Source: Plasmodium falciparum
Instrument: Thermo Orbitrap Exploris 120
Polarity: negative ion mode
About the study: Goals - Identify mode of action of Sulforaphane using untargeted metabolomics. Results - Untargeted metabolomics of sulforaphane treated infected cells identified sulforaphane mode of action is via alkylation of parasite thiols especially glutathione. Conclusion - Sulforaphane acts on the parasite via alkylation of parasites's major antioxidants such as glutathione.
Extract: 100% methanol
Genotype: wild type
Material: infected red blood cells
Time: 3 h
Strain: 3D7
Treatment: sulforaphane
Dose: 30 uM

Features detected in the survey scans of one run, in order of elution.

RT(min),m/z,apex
6.62,669.456,1.4e5
6.62,750.545,9.5e4
6.62,691.458,7.6e4
6.63,283.256,7.4e4
6.65,186.056,3.8e5
6.66,467.110,8.9e4
6.66,863.170,6.7e4
6.69,589.328,3.3e5
6.69,623.268,8.7e4
6.71,253.086,8.3e4
6.71,438.236,7.4e4
6.71,732.529,7.0e4
6.72,142.066,7.6e4
6.72,82.030,6.6e4
6.74,136.991,6.5e4
6.75,93.020,6.6e4
6.77,285.134,6.7e4
6.78,401.183,8.3e4
6.80,746.517,1.1e5
6.80,143.916,1.0e5
6.81,178.051,1.2e5
6.81,590.332,9.3e4
6.83,616.372,8.7e4
6.84,385.173,1.4e5
6.84,257.240,1.1e5
6.84,194.869,9.4e4
6.84,545.124,7.9e4
6.84,678.446,6.8e4
6.86,534.117,3.3e5
6.86,218.103,1.8e5
6.86,885.550,8.1e4
6.86,212.835,7.2e4
6.92,93.020,7.5e4
6.94,105.936,2.2e5
6.94,286.079,7.5e4
6.95,549.305,1.0e5
6.97,87.009,4.4e5
6.97,701.392,4.1e5
6.97,249.055,3.2e5
7.00,581.278,1.9e5
